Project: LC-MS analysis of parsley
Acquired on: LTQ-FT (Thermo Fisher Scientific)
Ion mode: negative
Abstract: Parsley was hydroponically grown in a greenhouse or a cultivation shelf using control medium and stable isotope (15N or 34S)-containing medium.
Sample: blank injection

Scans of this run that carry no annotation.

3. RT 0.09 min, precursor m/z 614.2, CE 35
data = [
    (596.4, 100)
]

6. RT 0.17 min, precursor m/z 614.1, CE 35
data = [
    (598.5, 100),
    (578.8, 45),
    (578.1, 43)
]

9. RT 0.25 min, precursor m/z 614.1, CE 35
data = [
    (571.5, 100),
    (525.9, 75)
]

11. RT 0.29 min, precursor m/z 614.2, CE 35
data = [
    (570.8, 100),
    (543.0, 64)
]

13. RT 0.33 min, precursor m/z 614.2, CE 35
data = [
    (594.9, 60),
    (586.8, 49),
    (569.8, 100)
]

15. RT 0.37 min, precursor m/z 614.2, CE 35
data = [
    (596.8, 30),
    (583.6, 12),
    (571.2, 78),
    (568.5, 20),
    (564.9, 100),
    (541.8, 25)
]

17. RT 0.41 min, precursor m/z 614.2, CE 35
data = [
    (603.0, 52),
    (595.8, 58),
    (592.6, 90),
    (578.3, 98),
    (551.8, 100),
    (529.7, 76),
    (527.8, 71),
    (503.9, 65)
]

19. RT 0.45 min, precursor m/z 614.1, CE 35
data = [
    (596.0, 100),
    (568.1, 17),
    (538.9, 13),
    (528.0, 26),
    (481.8, 10),
    (306.2, 58)
]

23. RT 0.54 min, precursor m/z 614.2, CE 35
data = [
    (600.8, 100)
]

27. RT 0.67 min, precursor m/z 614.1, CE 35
data = [
    (568.7, 47),
    (542.4, 100)
]

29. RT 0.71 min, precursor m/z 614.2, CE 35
data = [
    (595.6, 100),
    (543.8, 86),
    (526.9, 14),
    (469.9, 21)
]

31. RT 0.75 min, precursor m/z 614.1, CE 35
data = [
    (596.1, 100)
]

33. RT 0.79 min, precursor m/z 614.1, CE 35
data = [
    (590.5, 100),
    (569.9, 83)
]

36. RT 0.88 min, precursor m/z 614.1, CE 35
data = [
    (561.1, 100)
]

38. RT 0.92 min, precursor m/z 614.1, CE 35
data = [
    (558.0, 100),
    (470.3, 35)
]

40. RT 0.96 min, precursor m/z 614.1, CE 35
data = [
    (596.7, 53),
    (593.0, 100),
    (510.4, 14)
]

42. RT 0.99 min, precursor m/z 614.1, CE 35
data = [
    (571.0, 100)
]

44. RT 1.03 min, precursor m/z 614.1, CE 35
data = [
    (604.7, 48),
    (582.6, 32),
    (571.1, 98),
    (551.7, 100),
    (541.0, 98),
    (525.9, 77)
]

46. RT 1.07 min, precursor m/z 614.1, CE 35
data = [
    (604.9, 100)
]

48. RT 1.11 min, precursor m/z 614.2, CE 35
data = [
    (591.5, 43),
    (561.0, 75),
    (543.1, 39),
    (539.9, 100)
]

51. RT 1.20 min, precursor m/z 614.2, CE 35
data = [
    (543.9, 100),
    (529.4, 66)
]

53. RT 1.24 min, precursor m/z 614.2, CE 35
data = [
    (486.2, 100)
]

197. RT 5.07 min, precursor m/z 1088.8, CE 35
data = [
    (1044.5, 9),
    (1042.9, 100),
    (998.2, 39),
    (997.3, 25),
    (974.6, 5),
    (942.2, 44),
    (928.0, 17),
    (760.0, 25),
    (610.3, 15)
]

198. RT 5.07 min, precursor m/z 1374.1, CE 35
data = [
    (1354.1, 100),
    (1337.6, 65),
    (1305.1, 17),
    (712.7, 55)
]

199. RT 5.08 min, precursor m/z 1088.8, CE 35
data = [
    (1043.2, 61),
    (1015.6, 100)
]

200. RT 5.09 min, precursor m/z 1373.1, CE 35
data = [
    (1310.7, 100)
]

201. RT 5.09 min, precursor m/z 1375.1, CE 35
data = [
    (1354.9, 100),
    (1306.3, 59),
    (1143.2, 64)
]

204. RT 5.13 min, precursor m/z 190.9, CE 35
data = [
    (146.9, 100),
    (102.9, 1)
]

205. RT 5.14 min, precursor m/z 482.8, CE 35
data = [
    (465.0, 11),
    (459.7, 11),
    (456.8, 4),
    (453.2, 2),
    (447.4, 4),
    (439.1, 10),
    (438.3, 2),
    (437.1, 4),
    (436.2, 22),
    (419.7, 4),
    (414.8, 14),
    (410.9, 6),
    (409.4, 7),
    (393.0, 1),
    (336.9, 100),
    (292.8, 4),
    (190.9, 5)
]

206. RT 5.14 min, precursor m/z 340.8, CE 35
data = [
    (341.1, 6),
    (322.9, 59),
    (317.8, 3),
    (312.9, 11),
    (296.9, 100),
    (294.8, 70),
    (283.3, 2),
    (279.0, 2),
    (250.9, 19),
    (226.2, 2),
    (213.0, 2),
    (194.7, 2),
    (193.0, 3),
    (190.9, 7),
    (184.8, 3),
    (184.1, 5),
    (183.0, 4),
    (171.2, 1)
]

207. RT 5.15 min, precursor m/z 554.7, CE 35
data = [
    (536.8, 18),
    (531.4, 38),
    (519.1, 11),
    (509.3, 3),
    (508.7, 11),
    (498.8, 9),
    (493.6, 20),
    (480.8, 100),
    (465.3, 15),
    (409.1, 49)
]

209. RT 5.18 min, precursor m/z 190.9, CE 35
data = [
    (163.7, 1),
    (146.8, 100),
    (102.8, 1)
]

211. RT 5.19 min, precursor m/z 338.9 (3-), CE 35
data = [
    (339.1, 14),
    (321.2, 8),
    (294.8, 100),
    (293.1, 2),
    (292.3, 4),
    (271.0, 5),
    (264.8, 4),
    (251.9, 2),
    (249.0, 16),
    (241.2, 3),
    (226.1, 2),
    (211.2, 2),
    (196.9, 4),
    (194.8, 1),
    (191.0, 5),
    (183.6, 3),
    (183.0, 65),
    (170.1, 3)
]

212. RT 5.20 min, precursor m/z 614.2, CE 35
data = [
    (614.4, 25),
    (595.5, 25),
    (591.6, 58),
    (590.7, 37),
    (577.9, 16),
    (576.6, 21),
    (569.7, 97),
    (568.9, 11),
    (567.7, 60),
    (555.6, 34),
    (551.7, 20),
    (548.9, 34),
    (546.1, 29),
    (523.6, 100),
    (521.3, 15),
    (477.8, 74),
    (437.9, 35),
    (306.0, 31)
]

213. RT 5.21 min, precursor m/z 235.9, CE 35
data = [
    (220.1, 2),
    (218.9, 2),
    (192.2, 2),
    (191.6, 19),
    (189.9, 4),
    (178.1, 2),
    (148.1, 2),
    (146.9, 2),
    (145.9, 100),
    (142.0, 1),
    (101.9, 1)
]

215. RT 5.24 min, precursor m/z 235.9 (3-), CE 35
data = [
    (220.0, 1),
    (218.1, 1),
    (192.0, 13),
    (191.3, 5),
    (190.0, 1),
    (164.1, 1),
    (145.9, 100)
]

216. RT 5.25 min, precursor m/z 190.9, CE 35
data = [
    (162.9, 2),
    (148.9, 1),
    (146.9, 100)
]

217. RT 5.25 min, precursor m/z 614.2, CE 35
data = [
    (596.0, 51),
    (582.7, 100),
    (567.8, 83),
    (553.1, 11),
    (544.0, 8),
    (534.7, 9),
    (466.7, 8),
    (465.0, 13),
    (344.5, 8),
    (343.9, 15)
]

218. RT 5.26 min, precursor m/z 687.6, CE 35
data = [
    (667.6, 6),
    (664.9, 9),
    (664.1, 7),
    (655.9, 7),
    (643.3, 6),
    (641.8, 100),
    (640.9, 3),
    (620.3, 3),
    (618.8, 6),
    (614.0, 3),
    (599.3, 3),
    (597.6, 4),
    (559.8, 3),
    (489.3, 2)
]

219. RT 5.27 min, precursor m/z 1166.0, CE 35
data = [
    (1120.0, 13),
    (1103.3, 18),
    (1095.4, 7),
    (1006.1, 100),
    (935.9, 21)
]

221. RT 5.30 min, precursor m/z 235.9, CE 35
data = [
    (221.0, 2),
    (192.0, 13),
    (191.2, 4),
    (148.0, 2),
    (145.9, 100),
    (101.8, 1)
]

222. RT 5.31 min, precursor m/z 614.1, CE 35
data = [
    (605.6, 46),
    (595.7, 27),
    (583.7, 59),
    (576.9, 48),
    (571.0, 39),
    (570.0, 58),
    (567.7, 100),
    (552.0, 79),
    (545.7, 45),
    (525.0, 67),
    (523.6, 47),
    (209.0, 26)
]

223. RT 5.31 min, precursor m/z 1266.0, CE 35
data = [
    (1106.2, 100),
    (905.7, 47)
]

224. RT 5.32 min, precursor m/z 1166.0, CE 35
data = [
    (1166.0, 100),
    (1005.9, 63),
    (892.7, 17)
]

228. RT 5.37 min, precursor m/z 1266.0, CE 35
data = [
    (1134.7, 7),
    (1106.2, 100),
    (1055.7, 8),
    (1006.2, 30),
    (511.0, 8)
]

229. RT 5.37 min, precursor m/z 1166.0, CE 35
data = [
    (1007.5, 22),
    (1006.1, 100),
    (966.7, 66),
    (824.0, 27),
    (715.2, 32)
]

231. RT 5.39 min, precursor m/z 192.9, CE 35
data = [
    (178.0, 4),
    (165.1, 2),
    (148.9, 100),
    (146.9, 50)
]

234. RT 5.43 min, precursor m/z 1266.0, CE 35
data = [
    (1197.4, 5),
    (1119.2, 12),
    (1106.0, 100),
    (804.0, 24),
    (715.4, 24)
]

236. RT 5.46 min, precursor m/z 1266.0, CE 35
data = [
    (724.4, 100)
]

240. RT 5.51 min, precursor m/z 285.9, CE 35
data = [
    (267.6, 8),
    (259.8, 1),
    (257.9, 2),
    (248.0, 1),
    (241.8, 4),
    (239.9, 100),
    (229.0, 2),
    (198.1, 4),
    (172.3, 1)
]

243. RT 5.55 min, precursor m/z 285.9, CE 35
data = [
    (257.3, 3),
    (250.1, 4),
    (242.0, 12),
    (239.9, 100),
    (213.2, 3)
]

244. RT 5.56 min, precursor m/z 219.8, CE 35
data = [
    (219.9, 6),
    (204.8, 33),
    (201.9, 100),
    (193.2, 6),
    (184.0, 6),
    (176.1, 22),
    (172.9, 2),
    (159.8, 3),
    (145.1, 4),
    (127.0, 2)
]

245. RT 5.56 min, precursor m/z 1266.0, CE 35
data = [
    (1219.5, 22),
    (1106.0, 100),
    (1006.2, 6),
    (906.4, 7)
]

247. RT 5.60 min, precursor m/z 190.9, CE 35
data = [
    (146.9, 100),
    (102.9, 1)
]

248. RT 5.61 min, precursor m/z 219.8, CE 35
data = [
    (219.9, 14),
    (204.9, 25),
    (203.8, 3),
    (201.9, 100),
    (191.2, 2),
    (185.1, 2),
    (183.9, 2),
    (182.0, 9),
    (175.9, 22),
    (174.9, 1),
    (174.0, 6),
    (167.3, 2),
    (126.9, 1)
]

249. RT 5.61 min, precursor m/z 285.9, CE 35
data = [
    (269.0, 1),
    (265.9, 2),
    (242.0, 9),
    (240.9, 1),
    (239.9, 100),
    (224.1, 2),
    (213.9, 3)
]

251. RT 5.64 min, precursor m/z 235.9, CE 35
data = [
    (191.8, 20),
    (189.9, 2),
    (164.1, 2),
    (147.7, 2),
    (145.9, 100)
]

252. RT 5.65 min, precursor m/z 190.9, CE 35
data = [
    (172.8, 1),
    (146.9, 100)
]

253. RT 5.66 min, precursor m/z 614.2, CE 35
data = [
    (613.9, 76),
    (607.6, 73),
    (603.8, 22),
    (591.1, 45),
    (583.3, 40),
    (570.0, 56),
    (568.1, 99),
    (552.9, 38),
    (551.7, 100),
    (524.0, 84),
    (508.0, 66),
    (480.9, 20),
    (463.7, 22),
    (455.9, 87)
]

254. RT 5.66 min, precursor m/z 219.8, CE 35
data = [
    (219.8, 28),
    (204.8, 73),
    (201.9, 100),
    (201.0, 13),
    (193.2, 2),
    (191.2, 3),
    (190.2, 6),
    (184.1, 17),
    (177.2, 20),
    (176.0, 27),
    (175.1, 9),
    (174.2, 1),
    (173.3, 9),
    (151.8, 5),
    (146.0, 10),
    (139.0, 3)
]
